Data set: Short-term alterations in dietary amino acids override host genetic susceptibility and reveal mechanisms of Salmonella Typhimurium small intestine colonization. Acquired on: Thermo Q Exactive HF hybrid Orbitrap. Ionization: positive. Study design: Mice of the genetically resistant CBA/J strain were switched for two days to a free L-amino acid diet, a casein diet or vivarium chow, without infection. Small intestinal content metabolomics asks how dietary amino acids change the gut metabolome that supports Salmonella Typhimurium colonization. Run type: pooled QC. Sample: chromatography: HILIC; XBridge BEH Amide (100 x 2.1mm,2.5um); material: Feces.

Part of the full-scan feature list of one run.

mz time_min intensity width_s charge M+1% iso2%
295.058 4.34 6.5e5 8 1 12 -
102.128 4.34 4.4e5 42 - - -
563.139 4.34 3.9e5 6 1 28 -
287.146 4.35 2.2e6 4 - - -
127.123 4.35 2.0e6 5 - - -
84.081 4.35 9.4e5 4 - - -
332.124 4.36 1.7e6 5 1 12 -
120.102 4.36 6.2e5 12 - - -
92.037 4.37 6.0e5 11 - - -
219.182 4.38 4.2e5 5 1 12 -
336.192 4.40 6.1e5 8 1 22 -
361.256 4.40 7.7e5 6 1 17 -
134.118 4.40 4.6e5 6 - - -
152.057 4.41 1.2e6 2 - - -
173.140 4.44 6.9e5 7 - - -
329.149 4.44 5.4e5 7 1 18 -
302.207 4.45 1.2e6 21 - - -
120.102 4.45 1.8e6 4 - - -
148.043 4.46 1.9e6 8 - - -
120.102 4.47 2.4e6 1 - - -
302.150 4.47 9.2e5 4 1 27 -
326.207 4.47 8.5e5 23 - - -
116.082 4.47 8.4e5 2 - - -
327.152 4.47 7.6e5 4 1 15 -
314.092 4.47 7.6e5 5 1 11 -
150.078 4.47 5.2e5 6 - - -
332.182 4.48 3.9e5 13 - - -
712.424 4.48 3.9e5 6 1 40 -
490.145 4.48 4.4e5 3 1 22 -
192.088 4.49 1.2e6 9 1 9 -
385.160 4.49 6.5e5 4 - - -
698.194 4.49 4.0e5 3 1 29 -
362.217 4.49 1.8e6 6 1 21 3
528.299 4.49 9.7e5 7 1 31 -
116.082 4.50 1.1e6 5 1 6 -
568.291 4.50 1.0e6 8 1 32 -
153.054 4.50 7.3e5 6 - - -
135.030 4.50 6.3e5 4 - - -
285.075 4.50 6.2e5 5 1 20 -
312.141 4.50 4.2e5 4 - - -
